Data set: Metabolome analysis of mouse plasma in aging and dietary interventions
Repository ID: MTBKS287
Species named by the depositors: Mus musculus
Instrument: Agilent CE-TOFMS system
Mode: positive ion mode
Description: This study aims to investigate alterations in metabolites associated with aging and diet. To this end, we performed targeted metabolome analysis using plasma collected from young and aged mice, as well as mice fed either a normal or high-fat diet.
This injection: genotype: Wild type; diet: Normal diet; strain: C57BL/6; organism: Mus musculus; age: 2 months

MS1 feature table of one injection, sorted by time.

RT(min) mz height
7.59 182.038 2.7e3
7.59 101.009 2.5e3
7.61 65.817 1.2e4
7.61 66.484 5.1e3
7.61 151.094 4.9e3
7.61 135.028 3.7e3
7.61 201.117 2.3e3
7.62 311.260 4.1e3
7.62 67.299 2.7e3
7.63 355.281 5.8e3
7.63 487.358 2.7e3
7.65 93.091 4.9e3
7.67 443.334 4.2e3
7.68 369.301 4.4e3
7.68 66.653 4.1e3
7.68 385.291 2.6e3
7.68 197.229 2.2e3
7.69 66.714 4.1e3
7.70 66.738 3.9e3
7.71 66.672 4.3e3
7.71 316.286 3.0e3
7.71 182.033 3.0e3
7.72 66.024 8.7e3
7.72 66.343 6.4e3
7.72 135.024 3.3e3
7.72 165.013 2.7e3
7.72 164.984 2.5e3
7.74 129.029 1.1e4
7.75 65.907 1.0e4
7.78 66.319 6.7e3
7.79 65.921 1.1e4
7.79 93.052 4.7e3
7.79 66.823 3.7e3
7.79 152.130 3.1e3
7.79 183.215 2.3e3
7.80 399.310 5.7e3
7.80 93.089 4.4e3
7.82 68.018 4.1e3
7.83 111.991 1.1e4
7.83 105.002 5.9e3
7.83 130.966 5.2e3
7.83 237.070 4.9e3
7.83 165.013 4.6e3
7.83 150.018 4.1e3
7.83 179.029 4.0e3
7.83 98.008 3.8e3
7.83 88.990 3.0e3
7.87 108.995 1.3e4
7.87 149.023 1.1e4
7.87 167.040 1.1e4
7.87 155.050 8.5e3
7.87 113.059 2.4e3
7.87 147.060 2.4e3
7.87 52.999 2.3e3
7.88 669.043 1.2e4
7.88 737.052 9.1e3
7.88 805.051 8.2e3
7.88 533.023 7.9e3
7.88 873.068 7.3e3
7.88 115.047 7.2e3
7.88 82.029 7.1e3
7.88 95.054 6.4e3
7.88 861.729 4.5e3
7.88 884.398 4.3e3
7.88 929.738 3.7e3
7.88 636.033 3.5e3
7.88 601.530 3.5e3
7.88 123.015 3.3e3
7.88 771.552 2.9e3
7.88 55.357 2.8e3
7.88 703.543 2.8e3
7.88 952.738 2.3e3
7.89 310.297 5.3e3
7.89 952.410 4.0e3
7.89 429.414 2.5e3
7.93 838.846 7.9e3
7.93 297.239 5.1e3
7.93 540.895 4.4e3
7.93 532.899 4.3e3
7.93 385.292 3.7e3
7.94 531.393 3.1e3
7.95 655.873 2.6e3
7.95 553.898 2.3e3
7.98 101.020 3.9e3
7.98 676.867 3.6e3
7.98 93.057 2.4e3
7.99 310.237 5.9e3
7.99 64.978 2.7e3
8.00 429.319 2.8e3
8.01 338.268 3.0e3
8.01 93.053 2.6e3
8.03 644.013 1.2e4
8.03 311.254 1.0e4
8.03 457.352 3.8e3
8.04 608.876 6.0e3
8.04 223.099 3.7e3
8.04 336.931 2.9e3
8.04 575.410 2.6e3
8.05 425.220 1.2e4
8.05 540.888 4.6e3
